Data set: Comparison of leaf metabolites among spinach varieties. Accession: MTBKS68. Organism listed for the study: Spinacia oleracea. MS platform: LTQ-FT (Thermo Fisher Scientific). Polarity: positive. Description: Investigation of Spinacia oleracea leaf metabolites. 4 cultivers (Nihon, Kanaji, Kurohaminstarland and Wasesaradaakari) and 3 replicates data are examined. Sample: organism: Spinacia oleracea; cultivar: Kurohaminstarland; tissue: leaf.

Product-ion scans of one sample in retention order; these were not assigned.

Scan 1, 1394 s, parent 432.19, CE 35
308.18 185
318.23 189
341.94 459
346.91 442
378.01 628
396.20 604
414.16 999
415.23 710
422.85 264
423.65 301

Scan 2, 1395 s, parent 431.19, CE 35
233.23 79
251.22 71
268.92 266
341.20 160
359.06 307
377.21 317
384.97 82
395.17 289
413.14 999
414.18 86

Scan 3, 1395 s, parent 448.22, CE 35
233.14 578
250.52 518
251.20 931
268.30 246
269.00 999
285.18 320
286.16 969
412.57 220
429.47 182
430.44 814

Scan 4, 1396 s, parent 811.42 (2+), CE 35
666.25 122
680.20 423
680.91 160
722.77 130
736.77 999
737.50 328
788.29 226
793.62 78
1165.53 210
1222.59 92

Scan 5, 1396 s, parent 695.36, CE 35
285.25 243
321.08 278
357.21 331
411.26 665
429.17 848
479.73 198
633.43 228
659.24 242
663.25 426
676.97 999

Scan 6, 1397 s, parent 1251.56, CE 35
865.61 496
1027.27 471
1233.54 999

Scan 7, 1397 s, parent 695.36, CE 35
285.25 191
320.84 127
321.85 269
411.21 254
429.34 235
471.05 113
518.91 110
663.08 182
677.12 999
683.22 371

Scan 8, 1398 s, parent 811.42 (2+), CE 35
666.18 101
680.18 463
680.89 193
722.84 147
736.76 999
737.46 288
788.44 263
793.53 131
1164.48 91
1165.45 159

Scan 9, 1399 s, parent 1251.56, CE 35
957.70 126
1171.38 999

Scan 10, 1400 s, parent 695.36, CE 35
321.05 220
411.15 492
429.42 154
473.15 275
475.10 196
537.99 206
597.59 256
659.06 338
677.12 999
678.00 334

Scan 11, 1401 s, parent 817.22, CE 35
303.41 66
309.19 621
329.29 74
332.13 112
347.14 999
500.06 96
687.45 143
729.41 166
785.61 99
798.39 90

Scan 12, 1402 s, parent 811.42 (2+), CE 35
666.24 124
679.83 110
680.45 506
723.05 198
736.78 999
737.47 283
788.59 171
793.64 107
1164.66 110
1165.55 207

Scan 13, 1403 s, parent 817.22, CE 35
309.15 518
332.12 75
347.19 999
389.15 112
456.37 34
473.18 40
490.95 59
743.34 82
794.84 35
798.86 38

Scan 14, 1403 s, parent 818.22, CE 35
347.12 148
348.10 111
665.78 191
679.72 605
736.32 629
744.17 118
777.74 342
786.28 999
786.94 243
795.57 134

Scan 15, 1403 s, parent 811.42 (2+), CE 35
666.29 166
680.18 484
680.94 186
722.93 158
728.15 101
736.74 999
737.45 311
788.31 169
793.61 148
1165.53 167

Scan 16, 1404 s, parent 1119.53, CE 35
811.73 394
838.75 999
987.60 147

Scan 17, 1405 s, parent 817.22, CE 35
289.24 45
308.99 370
317.07 79
330.91 36
332.16 146
347.07 999
388.99 54
471.01 23
491.31 55
686.75 21

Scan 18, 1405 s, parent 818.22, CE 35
348.19 158
665.93 178
679.77 599
687.60 121
727.58 138
736.34 746
744.25 332
777.72 333
786.39 999
801.08 150

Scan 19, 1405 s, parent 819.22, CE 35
666.03 192
679.77 289
680.69 253
722.32 174
736.51 947
777.78 237
778.54 415
786.65 999
787.42 274
801.68 202

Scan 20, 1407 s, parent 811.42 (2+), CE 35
666.18 146
679.81 112
680.44 542
722.72 155
736.44 278
737.05 999
788.47 233
793.53 112
1164.67 94
1165.54 140

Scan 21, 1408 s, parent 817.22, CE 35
291.23 37
309.16 278
314.18 75
317.15 36
332.06 200
347.10 999
389.30 91
508.98 42
551.08 39
743.39 106

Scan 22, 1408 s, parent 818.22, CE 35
642.31 182
679.81 569
680.49 195
722.50 156
735.41 122
736.35 862
744.46 350
777.80 490
786.43 999
801.02 273

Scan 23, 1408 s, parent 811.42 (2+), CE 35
666.63 113
680.24 402
681.06 137
723.06 185
736.90 999
788.48 205
793.62 113
1066.49 70
1165.52 137
1222.58 73

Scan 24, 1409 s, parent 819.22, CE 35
679.80 290
680.44 451
736.54 587
737.46 196
744.40 152
778.12 573
779.02 180
786.62 999
787.41 270
801.62 243

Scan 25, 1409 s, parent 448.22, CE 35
233.19 224
251.14 193
268.88 999
360.27 152
367.26 146
412.58 204
419.79 184
429.72 285
430.42 531
438.86 214

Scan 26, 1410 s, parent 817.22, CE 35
285.09 104
309.18 122
332.16 179
347.11 999
394.25 125
420.12 184
495.75 184
551.33 125
794.59 141
798.14 97

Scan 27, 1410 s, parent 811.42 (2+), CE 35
666.33 150
680.35 605
722.71 112
736.75 999
737.47 256
788.50 194
1066.41 68
1164.54 86
1165.56 160
1222.54 78

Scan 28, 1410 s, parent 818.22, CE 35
347.00 115
679.77 466
686.92 71
722.32 131
736.38 564
744.25 150
777.73 446
786.48 999
795.54 92
800.67 103

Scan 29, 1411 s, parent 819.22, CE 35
666.10 210
679.77 380
680.51 391
736.25 477
737.01 438
777.81 530
778.61 316
786.24 373
787.14 999
801.08 286

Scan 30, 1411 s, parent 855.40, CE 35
285.32 289
431.44 375
510.57 437
675.32 545
723.82 414
767.88 444
817.16 308
823.27 999
832.33 765
839.26 898

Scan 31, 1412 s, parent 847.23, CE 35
439.97 391
536.05 403
671.40 679
678.07 843
686.52 646
737.70 583
773.08 419
812.33 385
830.97 999
831.77 403

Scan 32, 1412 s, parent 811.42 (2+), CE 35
666.22 117
680.32 656
722.91 193
736.75 999
737.48 336
788.48 186
794.00 102
1164.76 108
1165.56 128
1222.52 102

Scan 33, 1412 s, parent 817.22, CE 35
308.99 622
347.23 689
374.40 419
394.26 534
442.09 470
461.08 564
713.26 555
787.70 595
790.35 529
799.03 999

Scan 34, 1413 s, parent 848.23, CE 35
299.06 154
348.39 113
390.29 116
587.13 99
650.15 144
662.77 105
691.37 103
804.28 293
830.05 999
834.78 580

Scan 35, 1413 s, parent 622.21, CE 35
177.12 233
224.17 18
257.35 13
261.11 15
285.22 21
374.02 999
424.81 12
535.95 18
604.00 13

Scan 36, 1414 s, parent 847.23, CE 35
339.01 181
347.21 999
389.13 141
490.90 245
639.06 131
671.26 201
748.41 213
815.39 176
824.00 130
829.27 163

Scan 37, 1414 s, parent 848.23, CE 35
339.09 321
339.92 314
365.40 258
389.10 890
492.00 691
494.31 307
510.19 497
672.58 315
816.00 288
829.53 999

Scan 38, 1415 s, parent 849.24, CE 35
261.28 432
322.29 395
341.21 378
347.25 525
461.21 488
601.43 380
634.25 478
692.52 999
771.50 491
805.12 302

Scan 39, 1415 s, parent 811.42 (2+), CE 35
666.17 140
680.35 725
722.98 232
736.77 999
737.40 294
788.55 240
793.95 127
1066.54 96
1164.66 134
1165.51 169

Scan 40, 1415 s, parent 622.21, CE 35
177.18 290
230.91 20
261.01 16
285.16 28
321.11 13
374.03 999
388.89 16
425.05 13
535.99 11
604.03 15

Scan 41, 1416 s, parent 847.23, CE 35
339.09 769
347.21 394
389.23 435
500.98 249
685.25 678
715.38 262
720.91 253
737.09 351
772.11 252
829.48 999

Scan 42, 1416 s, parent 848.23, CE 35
339.06 354
347.06 999
348.16 528
388.97 169
491.14 134
501.03 134
509.95 201
638.51 156
647.67 136
830.40 187

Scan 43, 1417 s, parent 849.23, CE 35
370.98 338
484.18 331
493.43 520
523.48 419
552.38 271
557.47 282
658.71 807
667.12 266
686.60 503
758.50 999

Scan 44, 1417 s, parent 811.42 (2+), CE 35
666.34 175
680.22 595
680.98 202
722.76 167
736.76 999
737.46 348
788.26 178
793.53 161
1164.55 129
1165.51 164

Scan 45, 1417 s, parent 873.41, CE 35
339.01 287
497.25 566
605.32 535
699.14 200
711.47 360
754.28 699
809.37 293
817.05 562
853.54 653
855.77 999

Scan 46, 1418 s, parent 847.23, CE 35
339.17 297
347.17 662
389.24 999
505.34 343
577.39 253
817.97 395
829.22 273
829.93 256
830.83 409
831.49 925

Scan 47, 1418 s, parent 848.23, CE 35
338.98 616
347.18 999
389.24 223
491.15 211
601.79 245
765.26 220
778.58 211
782.71 274
825.44 351
829.88 605

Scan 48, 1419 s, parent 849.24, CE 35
251.97 299
488.34 489
490.50 999
628.91 511
687.18 401
698.89 285
717.66 772
816.93 648
829.89 319
831.18 363

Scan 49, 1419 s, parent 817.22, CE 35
289.17 30
309.08 230
332.05 151
347.08 999
485.27 26
491.32 26
509.14 47
636.88 25
735.42 40
799.17 30

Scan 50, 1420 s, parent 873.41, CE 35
382.19 165
449.33 334
525.96 57
533.00 291
558.22 151
594.36 159
693.46 232
711.16 265
751.89 246
858.05 999

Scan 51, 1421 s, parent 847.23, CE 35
339.13 677
347.16 999
542.71 253
577.47 182
667.25 159
772.28 258
784.64 173
821.09 464
824.76 179
829.37 268

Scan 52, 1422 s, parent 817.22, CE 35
309.07 143
331.07 25
332.04 182
347.18 999
389.18 36
509.09 90
731.31 26
774.38 40
784.32 37
799.11 29

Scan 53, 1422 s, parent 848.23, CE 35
338.79 375
346.89 608
693.82 385
733.15 646
759.28 516
807.79 264
825.29 329
829.85 999
830.87 456
831.98 380

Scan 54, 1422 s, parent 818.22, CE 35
347.15 180
348.17 245
665.98 120
679.86 359
722.44 114
736.36 420
743.49 123
744.41 179
777.72 462
786.35 999

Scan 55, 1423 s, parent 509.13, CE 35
333.10 999
347.09 408

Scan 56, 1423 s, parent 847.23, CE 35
339.11 565
347.03 999
443.74 113
522.12 122
685.21 197
715.72 108
758.47 196
772.27 167
810.16 217
825.60 155

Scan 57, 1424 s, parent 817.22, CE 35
308.95 201
332.25 153
347.04 999
476.85 53
548.85 57
640.30 64
679.97 80
742.26 68
743.51 51
799.71 119

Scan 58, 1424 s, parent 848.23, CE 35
296.36 168
340.25 462
347.04 999
348.08 170
491.32 127
671.80 252
731.35 413
804.34 123
829.66 199
830.33 627

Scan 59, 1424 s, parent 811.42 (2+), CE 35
666.25 178
680.18 552
680.91 196
722.75 124
736.73 999
737.44 303
788.42 230
793.53 107
1164.71 115
1165.57 153

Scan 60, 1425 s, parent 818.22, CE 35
347.19 276
665.81 219
679.93 541
687.70 165
736.39 558
743.53 175
744.40 214
777.79 690
786.39 999
800.97 515

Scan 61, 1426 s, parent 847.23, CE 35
339.06 205
347.09 999
403.39 92
509.12 87
667.09 83
716.02 78
762.87 132
766.25 82
772.24 127
807.36 182

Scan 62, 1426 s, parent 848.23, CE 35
347.06 999
348.32 275
434.18 262
506.10 185
510.37 196
670.85 229
672.44 252
694.93 660
814.77 174
831.35 207

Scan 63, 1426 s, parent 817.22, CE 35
309.08 337
347.15 999
391.20 159
393.03 196
508.88 219
569.20 162
686.74 209
727.16 149
785.48 181
798.55 184

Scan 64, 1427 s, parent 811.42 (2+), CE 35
666.21 107
680.24 421
680.86 98
722.89 131
736.92 999
788.42 193
1066.48 64
1164.57 79
1165.52 156
1222.54 66

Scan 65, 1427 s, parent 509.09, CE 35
333.08 999
347.09 491

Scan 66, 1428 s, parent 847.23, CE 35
332.29 165
338.94 446
347.16 999
389.18 138
413.09 114
554.37 170
722.44 120
772.46 304
828.19 496
829.36 414

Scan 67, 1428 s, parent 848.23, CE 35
339.30 149
340.28 219
347.15 999
348.05 213
390.05 190
406.94 212
491.12 181
524.55 156
653.63 182
729.09 235

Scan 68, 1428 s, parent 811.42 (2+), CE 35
666.23 149
680.18 510
680.95 108
722.74 120
736.70 999
737.51 261
788.25 177
793.55 102
1164.61 128
1165.53 150

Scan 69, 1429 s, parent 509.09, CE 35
333.08 953
347.07 999

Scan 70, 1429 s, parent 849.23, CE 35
348.93 216
414.11 290
720.13 543
726.45 217
731.14 184
761.17 250
788.16 939
813.07 234
817.57 173
824.16 999

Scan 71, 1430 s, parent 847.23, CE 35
339.13 999
347.15 954
389.15 336
556.20 307
685.18 738
716.01 696
772.73 668
792.81 461
829.10 778
837.77 266

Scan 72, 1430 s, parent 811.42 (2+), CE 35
666.20 180
679.77 98
680.49 574
722.86 168
736.74 999
737.44 498
788.47 319
1164.56 116
1165.48 186
1222.60 117

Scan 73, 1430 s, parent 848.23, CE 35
322.16 210
347.12 583
568.10 178
686.50 243
702.89 243
708.41 273
760.89 257
767.22 263
823.34 642
829.06 999

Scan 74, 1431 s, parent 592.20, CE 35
177.17 248
194.22 10
344.07 999
416.19 21

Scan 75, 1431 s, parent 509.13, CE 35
333.06 596
347.08 999

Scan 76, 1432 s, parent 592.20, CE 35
177.22 256
344.12 999
416.03 33

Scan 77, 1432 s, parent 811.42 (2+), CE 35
666.13 255
680.11 921
722.60 219
736.35 824
737.00 999
788.07 316
1065.42 110
1164.52 253
1165.50 178
1221.55 115

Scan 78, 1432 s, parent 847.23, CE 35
263.24 405
347.29 628
394.31 426
518.13 819
610.51 777
680.29 597
685.40 675
772.85 475
822.45 999
829.18 917

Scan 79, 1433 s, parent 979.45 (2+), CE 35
770.48 169
914.25 999
965.78 243
1408.64 827

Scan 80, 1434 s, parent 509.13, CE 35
333.08 999
347.07 663
490.88 10

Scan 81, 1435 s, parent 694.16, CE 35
264.91 225
293.27 290
424.28 211
442.69 221
446.20 432
475.13 380
573.55 271
644.00 761
662.22 880
676.25 999

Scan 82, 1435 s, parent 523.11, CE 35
347.10 999

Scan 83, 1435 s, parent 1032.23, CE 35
370.33 82
467.40 106
692.84 305
1007.97 999

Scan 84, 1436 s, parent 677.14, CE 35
500.38 90
520.22 282
522.21 999
530.19 80
633.25 95
641.22 110
645.18 150
649.27 79
653.34 159
659.09 95

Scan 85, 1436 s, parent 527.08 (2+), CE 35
347.35 72
348.17 53
349.25 101
350.25 68
494.06 71
510.11 78
568.86 451
714.70 389
905.77 222
906.60 999

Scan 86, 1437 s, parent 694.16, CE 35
276.35 108
309.97 120
321.22 189
565.29 147
593.88 135
627.35 415
644.31 210
658.08 173
662.19 222
675.92 999

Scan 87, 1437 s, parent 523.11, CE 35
347.10 999

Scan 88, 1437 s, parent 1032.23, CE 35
344.84 170
753.72 262
959.32 999
964.09 792
987.65 281

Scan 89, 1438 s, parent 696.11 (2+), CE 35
509.11 103
526.82 623
568.79 417
654.76 153
676.98 109
679.17 108
714.56 696
905.62 185
906.54 881
1052.54 999

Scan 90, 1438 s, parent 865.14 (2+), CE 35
290.19 999
560.32 619
563.42 565
667.13 490
684.95 532
769.67 402
820.80 852
833.34 439
1203.17 688
1227.86 596

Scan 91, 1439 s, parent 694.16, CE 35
337.36 182
399.74 178
518.26 391
523.36 197
614.62 247
644.06 259
657.72 252
658.47 206
662.13 336
676.04 999

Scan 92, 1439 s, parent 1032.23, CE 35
766.12 126
900.43 35
983.12 115
985.62 999
1000.47 311
1002.35 453
1012.30 902
1016.07 172

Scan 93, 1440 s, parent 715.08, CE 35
409.01 569
450.77 150
480.60 206
510.79 173
540.83 449
550.85 232
582.80 778
594.72 255
654.22 255
654.85 999

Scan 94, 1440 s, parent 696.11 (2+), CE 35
526.85 316
527.86 75
549.40 132
568.98 263
677.22 188
678.32 245
714.74 315
906.40 774
1051.93 205
1052.57 999

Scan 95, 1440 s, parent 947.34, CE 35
449.91 354
557.41 200
608.06 999
649.40 843
780.10 444
872.30 208
929.31 652

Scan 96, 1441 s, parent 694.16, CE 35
229.24 179
278.93 148
321.06 312
381.80 203
425.01 217
565.43 147
609.45 189
658.12 490
661.87 155
676.17 999

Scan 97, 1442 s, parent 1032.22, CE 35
328.09 999
855.40 852

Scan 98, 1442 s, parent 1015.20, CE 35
806.21 999
970.43 197

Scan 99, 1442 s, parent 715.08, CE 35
366.96 213
409.00 415
450.78 175
480.72 134
522.81 175
540.81 290
550.85 139
582.76 704
594.80 166
654.67 999

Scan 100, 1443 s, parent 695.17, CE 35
287.61 222
519.37 231
526.59 159
538.38 435
565.88 238
650.84 337
659.21 999
663.21 719
664.55 117
677.21 760

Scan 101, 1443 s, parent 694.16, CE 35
390.91 212
410.54 370
445.71 353
446.56 191
513.35 390
537.30 227
564.27 236
596.40 426
662.28 889
675.91 999

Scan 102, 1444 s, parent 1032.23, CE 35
303.14 110
504.50 97
669.31 97
856.17 98
987.78 999
988.46 114

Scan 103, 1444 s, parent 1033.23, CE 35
812.53 849
988.19 999
1015.70 633

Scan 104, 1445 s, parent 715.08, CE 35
367.05 224
409.07 375
450.93 116
480.77 142
522.72 157
540.72 460
550.84 109
582.80 645
594.83 171
654.66 999

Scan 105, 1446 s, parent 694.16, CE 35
293.31 276
301.31 236
445.52 524
446.22 239
484.91 373
547.28 253
604.48 454
625.15 743
650.06 240
676.13 999

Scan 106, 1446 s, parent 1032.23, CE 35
531.80 160
648.50 102
707.40 483
804.98 252
846.17 292
855.87 999
904.45 236
999.34 207
1000.12 235
1014.22 72

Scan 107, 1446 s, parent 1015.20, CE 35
691.08 953
806.01 552
853.19 664
983.00 418
997.59 999

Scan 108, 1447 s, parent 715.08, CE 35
367.05 264
409.10 455
450.79 164
468.65 176
480.66 137
522.83 158
540.86 302
582.77 743
594.94 170
654.76 999

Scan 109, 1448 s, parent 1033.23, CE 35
825.44 465
904.61 285
973.51 146
993.55 999

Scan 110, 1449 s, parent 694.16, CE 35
321.22 303
428.55 202
446.24 651
508.99 207
537.11 581
588.26 231
644.21 999
661.42 176
662.34 439
676.30 251

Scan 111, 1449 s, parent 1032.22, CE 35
676.04 109
819.89 75
855.17 202
971.13 813
983.52 766
996.50 657
999.36 711
1002.40 596
1009.47 999

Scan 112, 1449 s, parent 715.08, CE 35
367.07 273
409.00 421
451.05 115
468.68 156
480.57 151
522.48 164
540.92 295
582.83 530
594.64 173
654.70 999

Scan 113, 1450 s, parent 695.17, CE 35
275.92 219
297.30 186
467.73 227
485.16 272
525.21 158
527.22 224
567.58 231
617.05 189
659.19 538
677.11 999

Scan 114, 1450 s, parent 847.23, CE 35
321.11 75
332.04 156
338.91 153
346.50 83
347.11 999
389.07 251
491.12 143
508.95 249
677.69 53
829.03 101

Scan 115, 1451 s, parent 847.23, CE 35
317.14 43
332.11 125
339.11 73
346.18 32
347.23 999
389.28 206
491.06 31
509.19 87
772.85 30
829.10 50

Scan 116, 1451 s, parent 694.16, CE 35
275.45 242
319.16 230
321.06 368
343.33 240
391.34 180
428.11 423
446.03 552
603.67 477
662.70 999
676.17 795

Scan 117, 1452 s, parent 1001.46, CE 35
483.46 267
655.08 211
677.17 281
807.47 495
832.44 999
839.44 519
873.54 696
877.37 377
881.19 230
887.53 328

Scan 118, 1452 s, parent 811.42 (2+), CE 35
666.40 154
680.33 635
722.79 117
736.73 999
737.42 291
788.28 193
794.04 100
1066.56 80
1164.54 96
1165.53 169
